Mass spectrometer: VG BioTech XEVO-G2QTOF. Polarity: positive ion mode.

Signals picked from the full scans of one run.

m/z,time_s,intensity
556.443,659,8.3e2
187.126,660,8.0e2
512.412,660,1.1e3
251.045,660,8.5e2
468.385,660,1.1e3
251.047,660,8.5e2
407.335,661,7.9e2
174.128,661,6.5e2
438.377,661,1.4e3
279.094,661,1.2e3
319.285,661,1.4e3
424.362,661,1.2e3
746.559,661,9.3e2
363.311,661,1.5e3
196.065,661,6.5e2
703.546,661,8.0e2
703.535,661,8.2e2
333.301,662,9.1e2
101.071,662,1.4e3
702.536,662,1.9e3
354.285,662,9.1e2
658.509,663,2.6e3
659.508,663,8.0e2
352.321,663,1.4e3
615.487,663,1.1e3
614.484,663,3.0e3
570.457,664,3.3e3
482.405,664,3.2e3
526.431,664,3.6e3
394.352,664,8.4e2
438.379,665,2.1e3
219.175,665,9.1e2
421.352,665,1.4e3
377.327,665,1.9e3
746.565,665,9.8e2
465.378,665,7.5e2
793.244,666,6.7e3
693.183,666,7.4e2
615.484,666,8.1e2
361.235,666,7.3e2
333.298,667,7.1e2
527.434,667,8.6e2
571.460,667,7.4e2
443.334,668,1.1e3
146.980,668,9.6e2
487.361,668,8.2e2
279.093,669,8.2e2
171.149,669,6.6e2
333.300,669,7.6e2
702.534,669,8.4e2
620.263,671,3.3e3
526.427,671,1.2e3
621.271,671,1.5e4
256.264,671,1.8e3
1241.536,671,1.7e3
659.227,672,7.4e2
526.433,672,1.0e3
487.360,673,6.6e2
526.424,673,7.7e2
503.334,673,7.3e2
270.280,673,4.2e3
282.280,674,2.1e4
279.095,675,9.3e2
270.279,676,8.0e2
503.333,676,7.2e2
593.274,676,1.6e3
399.306,676,6.7e2
557.094,677,9.3e2
536.165,677,1.3e3
273.167,677,8.8e2
570.461,677,6.4e2
536.161,678,7.5e2
547.361,679,6.7e2
503.333,680,6.6e2
273.170,681,9.1e2
591.387,681,6.4e2
171.149,683,6.4e2
338.343,684,2.9e3
287.162,684,7.2e2
384.349,684,1.2e3
271.189,684,1.1e3
422.304,684,3.4e3
215.126,684,7.7e2
406.329,684,1.2e3
406.328,685,7.5e2
287.164,685,7.0e2
245.116,686,7.0e2
279.094,686,8.7e2
287.159,686,7.9e2
273.169,686,9.3e2
217.107,688,6.8e2
279.094,688,7.5e2
287.161,689,7.8e2
338.342,690,7.8e2
271.190,691,1.2e3
271.188,691,8.2e2
651.286,692,1.1e3
606.285,692,1.7e3
607.293,692,2.1e4
645.249,692,4.5e3
629.276,692,1.1e3
655.280,692,6.9e2
273.172,693,6.9e2
146.980,693,8.4e2
646.257,693,1.2e3
375.215,694,7.6e2
273.170,694,7.4e2
245.115,694,6.7e2
310.308,695,1.0e3
310.313,695,1.0e3
284.297,695,1.6e3
287.163,696,1.0e3
284.296,696,1.2e3
279.094,697,7.7e2
229.143,697,7.0e2
245.118,698,6.8e2
429.238,699,8.5e2
273.167,700,7.8e2
430.245,701,3.6e3
413.267,701,3.7e3
429.241,702,1.2e4
431.243,702,1.5e3
391.286,702,7.9e3
167.035,702,1.2e3
803.540,702,1.1e3
414.271,702,1.3e3
279.159,702,1.1e3
819.520,702,8.1e2
149.024,702,2.5e3
392.289,702,2.4e3
803.553,702,7.9e2
375.215,702,7.9e2
394.305,704,7.8e2
410.277,704,9.5e2
409.274,704,3.9e3
393.299,704,2.2e3
371.317,704,2.1e3
375.215,705,7.4e2
287.163,705,8.0e2
215.126,706,6.8e2
279.095,706,6.8e2
271.188,708,9.7e2
273.168,708,7.1e2
375.218,708,6.5e2
287.162,709,9.4e2
271.188,709,7.9e2
429.239,709,8.1e2
229.141,711,6.8e2
279.095,712,8.9e2
273.169,712,7.8e2
271.190,712,9.1e2
287.161,712,7.1e2
273.169,713,8.8e2
287.165,714,7.5e2
279.095,717,9.7e2
287.165,718,7.4e2
245.117,718,6.7e2
229.142,718,6.4e2
273.169,720,1.0e3
419.316,720,6.6e2
217.105,720,6.8e2
229.142,720,6.4e2
287.162,720,6.8e2
174.128,721,6.8e2
287.165,722,6.7e2
279.098,722,8.6e2
338.343,723,9.1e3
273.166,726,7.3e2
271.189,728,1.0e3
215.127,728,8.9e2
229.140,729,8.5e2
273.170,731,9.3e2
287.163,731,7.1e2
273.166,732,6.9e2
279.094,732,8.6e2
273.167,733,7.7e2
229.143,734,8.3e2
271.188,734,9.2e2
273.169,737,9.4e2
271.189,737,1.3e3
279.094,738,7.7e2
279.097,739,7.3e2
287.164,740,6.7e2
229.144,740,6.7e2
245.116,741,7.0e2
610.185,741,1.3e3
611.185,742,9.2e2
631.116,742,9.1e2
273.172,742,6.3e2
624.201,742,7.4e2
624.214,743,6.8e2
229.143,744,7.2e2
273.168,745,8.4e2
215.125,745,7.4e2
279.095,746,8.4e2
271.189,746,1.1e3
271.195,747,8.4e2
375.215,747,6.4e2
215.126,748,6.9e2
271.189,750,1.1e3
273.168,752,8.8e2
271.190,753,1.0e3
273.170,753,8.1e2
287.163,754,7.9e2
174.128,754,6.6e2
245.117,754,6.8e2
103.956,754,1.1e3
273.167,755,6.4e2
190.989,755,9.1e2
144.983,755,6.4e3
232.015,755,1.9e3
234.016,755,9.5e2
204.020,756,7.4e2
182.192,756,8.9e2
287.165,756,6.6e2
204.019,756,7.9e2
102.127,757,6.4e2
112.087,758,9.6e2
217.105,758,6.6e2
229.143,758,8.7e2
279.096,758,7.3e2
215.127,758,8.1e2
273.170,758,1.0e3
273.167,759,9.0e2
271.189,759,1.3e3
375.215,760,6.8e2
274.875,762,6.5e2
287.166,762,7.0e2
122.925,764,9.9e2
368.300,764,7.1e2
279.095,765,8.7e2
249.208,766,6.8e2
429.242,766,6.4e2
368.299,766,6.6e2
293.884,767,6.9e2
184.986,767,4.1e4
140.996,767,1.0e4
139.988,767,9.6e3
143.960,767,7.7e3
144.984,767,3.8e3
141.984,767,3.5e3
99.970,767,6.9e2
188.980,767,2.7e3
103.956,767,7.1e2
226.014,767,6.5e2
104.107,767,1.4e3
494.813,767,1.3e3
196.063,767,1.1e3
343.923,767,7.6e2
291.891,767,2.4e3
293.887,767,1.7e3
289.891,767,1.1e3
304.894,767,9.5e2
109.521,767,7.1e2
111.521,767,4.5e3
131.534,767,1.9e3
181.990,767,8.7e2
114.016,767,6.6e2
111.020,768,3.9e4
112.018,768,1.8e4
113.017,768,2.7e3
112.519,768,2.7e3
302.899,768,1.5e3
175.120,768,1.3e3
224.991,768,8.6e2
153.960,768,7.5e2
188.977,768,6.8e2
187.982,768,7.4e2
195.994,768,1.4e3
100.510,768,9.5e2
137.965,768,7.5e2
148.972,768,7.0e2
223.990,768,4.6e3
130.050,768,1.2e3
156.989,768,7.3e2
132.531,768,6.4e2
182.963,768,4.1e3
300.897,768,1.3e3
154.967,768,1.2e3
178.992,768,9.0e2
299.892,768,1.8e3
270.888,768,1.2e3
275.889,768,6.4e2
186.957,769,6.1e3
303.886,769,1.3e3
184.963,769,7.4e2
183.987,769,8.0e2
146.977,769,7.7e2
170.470,769,6.5e2
149.956,769,7.6e2
199.988,770,2.1e3
275.894,770,6.6e2
128.951,770,1.7e3
300.894,770,8.2e2
180.991,770,7.6e2
137.988,770,1.6e3
109.022,770,1.4e3
287.892,771,1.0e3
201.000,771,6.6e2
169.978,771,1.3e3
300.898,771,1.1e3
153.984,771,8.0e2
258.888,771,1.1e3
156.967,772,1.0e3
328.894,772,8.4e2
110.020,772,1.5e4
158.962,772,1.3e4
110.521,772,2.4e3
172.957,773,1.5e3
199.978,774,5.0e3
217.987,774,7.8e2
203.974,774,6.5e2
201.977,774,1.5e3
159.963,774,9.7e2
303.887,774,7.0e2
200.980,774,6.3e2
171.994,774,1.5e3
275.890,774,1.4e3
258.889,774,1.1e3
159.966,775,1.5e3
147.971,775,2.7e3
303.885,775,6.9e2
183.988,775,9.1e2
258.887,775,1.4e3
182.986,776,8.1e3
199.988,776,1.5e3
184.990,776,8.6e2
199.973,776,6.3e2
113.964,776,3.7e3
139.964,776,7.8e2
154.991,777,4.0e3
200.996,777,8.3e2
126.972,777,7.1e2
141.959,777,9.2e3
287.890,777,1.5e3
130.967,778,3.3e3
199.988,778,1.1e3
159.967,778,1.3e3
180.991,778,7.1e2
182.966,778,6.6e2
159.964,780,8.6e2
182.962,781,6.7e2
130.969,793,8.6e2
159.969,802,1.3e3
159.966,829,9.6e2
186.956,843,8.2e2
113.963,846,6.3e2
159.969,850,6.8e2
186.959,857,6.4e2
186.956,859,7.3e2
135.945,860,7.6e2
159.969,860,6.8e2
186.956,866,7.1e2
159.969,877,6.8e2
186.956,882,7.0e2
186.957,889,6.4e2
159.969,890,6.7e2
186.956,895,6.3e2
